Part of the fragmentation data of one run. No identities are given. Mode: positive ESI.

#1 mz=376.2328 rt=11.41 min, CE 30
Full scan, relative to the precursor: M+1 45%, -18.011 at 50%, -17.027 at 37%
strong (>30%): 61.7257 221.3543

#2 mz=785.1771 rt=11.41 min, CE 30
strong (>30%): 184.0733
weak (<5%): 86.0963 185.0765

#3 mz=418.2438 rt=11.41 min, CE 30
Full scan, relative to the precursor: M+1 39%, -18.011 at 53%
strong (>30%): 99.0937 231.0936 274.0459 317.1858

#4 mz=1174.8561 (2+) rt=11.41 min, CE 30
strong (>30%): 184.0735 1294.6650
medium (5-30%): 323.1815 395.4562 623.4995

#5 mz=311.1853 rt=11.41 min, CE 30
strong (>30%): 52.8633 54.4453 56.6130 60.2154 97.8290

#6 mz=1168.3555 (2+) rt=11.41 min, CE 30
strong (>30%): 184.0729
medium (5-30%): 182.1419 196.8006 348.3687 449.8817 502.3266 504.3415 601.0593 623.4953 747.4916 784.5807 806.5734 1168.3588 2075.7285

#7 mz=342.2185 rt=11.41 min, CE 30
strong (>30%): 51.2179 54.7217 55.7516 71.4071 88.1114 95.1926 99.6253 266.5017

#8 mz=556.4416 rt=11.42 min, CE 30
strong (>30%): 89.0595 102.1363 133.0860 205.8783

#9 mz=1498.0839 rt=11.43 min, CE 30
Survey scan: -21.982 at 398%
strong (>30%): 184.0734
medium (5-30%): 399.9240 624.5072 746.5736

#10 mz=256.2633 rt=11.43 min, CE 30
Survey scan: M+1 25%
strong (>30%): 256.2634
medium (5-30%): 62.2506 82.0565 83.6671 93.7564 154.7966

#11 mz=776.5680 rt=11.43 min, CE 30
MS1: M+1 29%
strong (>30%): 184.0731
medium (5-30%): 86.0965 146.9823 190.0257 339.2905 504.3465 510.2370 603.5380 747.5050

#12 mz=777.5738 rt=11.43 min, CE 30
strong (>30%): 184.0731 637.5193
medium (5-30%): 86.0964 94.1050 146.9822 185.0765 252.2740 258.7173 262.8017 307.7200 353.3047 407.9360 502.3279 504.3414 586.4864 604.5428 609.4613 735.5260 747.4868

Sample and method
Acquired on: Thermo Orbitrap ID-X Tribrid
Run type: pooled QC
Method: positive mode lipidomics, C18
This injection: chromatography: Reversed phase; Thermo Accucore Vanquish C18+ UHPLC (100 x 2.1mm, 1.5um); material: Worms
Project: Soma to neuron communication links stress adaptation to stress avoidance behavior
